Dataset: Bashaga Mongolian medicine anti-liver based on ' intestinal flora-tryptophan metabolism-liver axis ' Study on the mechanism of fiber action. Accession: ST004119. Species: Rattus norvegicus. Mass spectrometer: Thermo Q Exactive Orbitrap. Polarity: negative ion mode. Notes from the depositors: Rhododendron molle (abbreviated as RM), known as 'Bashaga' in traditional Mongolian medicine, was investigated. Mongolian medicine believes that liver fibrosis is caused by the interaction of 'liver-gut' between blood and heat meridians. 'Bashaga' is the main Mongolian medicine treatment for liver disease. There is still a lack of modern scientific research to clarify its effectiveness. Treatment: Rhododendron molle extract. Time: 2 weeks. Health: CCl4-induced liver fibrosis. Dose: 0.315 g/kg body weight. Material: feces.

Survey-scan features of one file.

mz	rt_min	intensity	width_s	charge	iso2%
328.0518	11.95	1.5e5	19	-	-
654.4574	11.95	1.4e5	17	-	-
193.0861	11.95	1.2e5	17	-	-
523.3090	11.95	1.1e5	26	-	-
653.5099	11.95	1.1e5	13	-	-
247.9414	11.95	1.0e5	30	-	-
221.8739	11.95	1.0e5	13	-	-
463.1590	11.95	8.7e4	6	-	-
149.0092	11.95	8.0e4	15	-	-
184.9139	11.95	7.8e4	8	-	-
136.0252	11.95	7.8e4	19	-	-
571.4353	11.95	6.6e4	30	-	-
283.9344	11.95	6.3e4	15	-	-
228.9040	11.95	5.8e4	19	-	-
128.9272	11.95	3.4e4	36	-	-
537.8720	11.95	3.0e4	21	-	-
219.9461	11.99	1.0e5	13	-	-
177.9075	11.99	1.0e5	9	-	-
163.9167	11.99	6.5e4	38	-	-
228.9439	11.99	6.4e4	32	-	-
171.9094	11.99	5.4e4	28	-	-
163.0250	11.99	5.2e4	34	-	-
270.7781	12.02	4.9e4	19	-	-
457.3685	12.06	1.8e5	17	-	-
180.8411	12.06	6.4e4	26	-	-
594.4804	12.06	4.3e4	24	-	-
244.8481	12.06	4.1e4	15	-	-
559.2724	12.10	1.6e5	6	-	-
575.2671	12.10	1.1e5	9	-	-
532.9248	12.10	5.9e4	6	-	-
596.9641	12.10	5.3e4	22	-	-
214.9282	12.10	4.7e4	34	-	-
369.1733	12.13	1.8e5	9	1	-
517.0563	12.13	1.5e5	11	-	-
475.3424	12.13	1.4e5	9	-	-
515.0595	12.13	1.2e5	11	-	-
475.3748	12.13	7.2e4	9	-	-
519.0540	12.13	7.0e4	11	-	-
509.2934	12.13	5.7e4	11	-	-
655.4606	12.13	4.1e4	26	-	-
161.8834	12.13	3.7e4	30	-	-
511.3092	12.17	4.9e5	15	1	-
309.1739	12.17	4.8e5	13	1	-
596.2863	12.17	9.5e4	11	-	-
557.3143	12.17	7.6e4	19	-	-
394.1512	12.17	7.1e4	13	-	-
407.1893	12.20	1.1e5	15	-	-
125.9275	12.20	6.5e4	24	-	-
202.8565	12.20	6.0e4	17	-	-
594.9667	12.20	5.1e4	13	-	-
107.0237	12.20	4.8e4	13	-	-
235.8433	12.20	4.1e4	26	-	-
425.3633	12.24	3.1e5	11	1	-
551.3040	12.24	1.1e5	11	-	-
525.2885	12.24	9.4e4	11	-	-
497.2938	12.24	9.0e4	26	1	-
614.9515	12.24	9.0e4	17	-	-
552.3071	12.24	6.5e4	11	-	-
243.9110	12.24	6.0e4	24	-	-
265.9479	12.24	4.9e4	17	-	-
200.8854	12.24	4.0e4	19	-	-
131.0350	12.24	4.0e4	15	-	-
511.2734	12.24	3.9e4	24	-	-
497.2576	12.28	5.7e5	13	1	-
617.5102	12.28	4.7e5	13	1	8
451.3790	12.28	3.3e5	13	1	-
906.8506	12.28	1.6e5	11	-	-
904.8534	12.28	1.3e5	11	-	-
902.8564	12.28	1.3e5	7	-	-
600.5201	12.28	1.1e5	15	1	-
499.3097	12.28	6.6e4	32	-	-
910.8448	12.28	4.9e4	9	-	-
604.2170	12.28	4.1e4	13	-	-
908.8485	12.31	9.5e4	11	-	-
383.1896	12.31	8.1e4	15	-	-
134.0347	12.31	3.5e4	30	-	-
211.8819	12.38	6.3e4	32	-	-
521.2574	12.42	8.0e4	15	1	-
507.4412	12.42	4.0e4	11	-	-
161.8835	12.42	3.9e4	9	-	-
888.8589	12.42	3.8e4	11	-	-
163.9072	12.45	5.7e4	11	-	-
560.9210	12.45	5.1e4	15	-	-
890.8552	12.45	4.5e4	11	-	-
149.9854	12.45	3.9e4	13	-	-
224.8030	12.45	3.8e4	15	-	-
243.7970	12.45	3.5e4	30	-	-
180.8894	12.45	3.2e4	36	-	-
532.9250	12.49	4.9e5	19	1	33
366.9396	12.49	2.4e5	17	-	-
125.9275	12.49	8.7e4	39	-	-
368.9368	12.49	7.5e4	17	-	-
185.0094	12.49	3.5e4	17	-	-
558.9239	12.53	1.5e5	19	-	-
475.8808	12.53	8.8e4	36	-	-
560.8581	12.53	7.7e4	24	-	-
200.9538	12.53	5.7e4	15	-	-
236.9788	12.53	4.9e4	24	-	-
233.9473	12.53	4.9e4	15	-	-
136.9691	12.53	4.0e4	24	-	-
196.0255	12.56	2.2e5	37	-	-
132.0190	12.56	1.2e5	26	-	-
203.0202	12.56	1.0e5	34	-	-
718.4994	12.56	9.0e4	9	-	-
192.9338	12.56	7.9e4	19	-	-
118.0032	12.56	7.5e4	26	-	-
249.9195	12.56	6.3e4	15	-	-
645.8356	12.56	6.3e4	17	-	-
305.9262	12.56	6.0e4	30	-	-
360.7145	12.56	4.7e4	32	-	-
362.7141	12.56	4.6e4	21	-	-
170.0179	12.56	3.8e4	24	-	-
505.2627	12.60	1.3e5	13	-	-
171.0301	12.60	1.0e5	32	-	-
146.0348	12.60	7.9e4	36	-	-
164.0091	12.60	6.7e4	26	-	-
175.0251	12.60	5.5e4	28	-	-
176.0455	12.60	4.5e4	19	-	-
725.0567	12.60	3.7e4	15	-	-
126.9037	12.63	6.0e5	69	-	-
161.0094	12.63	5.0e5	36	-	-
220.9479	12.63	3.7e5	41	-	-
106.0033	12.63	2.7e5	34	-	-
439.3215	12.63	2.2e5	6	-	-
395.1890	12.63	2.1e5	9	1	-
226.9085	12.63	1.9e5	32	-	-
218.9054	12.63	1.6e5	32	-	-
535.0491	12.63	1.5e5	9	-	-
533.0525	12.63	1.4e5	9	-	-
525.3250	12.63	1.4e5	21	1	-
136.9731	12.63	1.4e5	32	-	-
382.2208	12.63	1.2e5	9	-	-
397.1686	12.63	1.2e5	11	-	-
479.1544	12.63	1.1e5	6	-	-
187.0251	12.63	1.1e5	37	-	-
107.9548	12.63	1.1e5	34	-	-
107.0237	12.63	9.3e4	15	-	-
118.9255	12.63	9.2e4	13	-	-
150.9904	12.63	8.0e4	30	-	-
140.0242	12.63	7.7e4	30	-	-
124.9537	12.63	6.0e4	13	-	-
169.9985	12.63	5.6e4	26	-	-
705.8116	12.63	5.4e4	21	-	-
145.0506	12.63	5.2e4	15	-	-
193.0147	12.63	5.1e4	13	-	-
165.9154	12.63	4.4e4	21	-	-
114.0083	12.63	4.4e4	17	-	-
575.4672	12.63	4.4e4	26	-	-
149.9870	12.63	4.4e4	26	-	-
166.0400	12.63	4.0e4	11	-	-
587.4995	12.63	3.9e4	13	-	-
384.0419	12.63	3.8e4	13	-	-
137.9655	12.67	2.5e5	34	-	-
186.9048	12.67	1.9e5	45	-	-
141.0195	12.67	9.2e4	32	-	-
197.0097	12.67	8.5e4	28	-	-
109.9982	12.67	6.0e4	26	-	-
136.0140	12.67	5.7e4	11	-	-
270.7779	12.67	4.3e4	17	-	-
133.9984	12.67	4.1e4	17	-	-
353.1999	12.70	2.1e5	17	1	-
243.9120	12.70	9.0e4	28	-	-
396.3476	12.70	7.0e4	9	-	-
115.0024	12.70	4.4e4	28	-	-
247.8986	12.74	1.5e5	34	-	-
199.0252	12.74	1.5e5	24	-	-
121.9982	12.74	1.5e5	41	-	-
243.8886	12.74	1.4e5	37	-	-
146.9586	12.74	1.1e5	43	-	-
348.9254	12.74	6.1e4	17	-	-
223.8718	12.74	4.9e4	15	-	-
573.4848	12.74	3.6e4	11	-	-
245.9026	12.78	2.8e5	34	-	-
197.9055	12.78	2.6e5	36	-	-
246.8950	12.78	2.6e5	41	-	-
249.8914	12.78	2.3e5	52	-	-
346.9299	12.78	1.9e5	17	-	-
582.9856	12.78	1.6e5	6	-	-
517.2262	12.78	1.5e5	11	-	-
511.2725	12.78	1.3e5	17	-	-
188.9030	12.78	1.1e5	39	-	-
184.9138	12.78	1.1e5	17	-	-
239.9445	12.78	9.7e4	17	-	-
219.9461	12.78	9.6e4	17	-	-
216.8796	12.78	7.1e4	9	-	-
228.9040	12.78	5.9e4	19	-	-
136.0252	12.78	5.7e4	11	-	-
438.1776	12.78	5.0e4	15	-	-
241.9396	12.78	3.3e4	9	-	-
241.8985	12.81	2.4e5	28	-	-
511.0506	12.81	1.3e5	6	-	-
509.0530	12.81	1.1e5	9	-	-
266.9845	12.81	4.2e4	21	-	-
600.5203	12.85	1.7e5	13	-	-
578.9720	12.88	3.6e5	9	-	-
580.9694	12.88	3.0e5	9	-	-
327.2901	12.88	2.9e5	9	-	-
425.3633	12.88	2.3e5	11	-	-
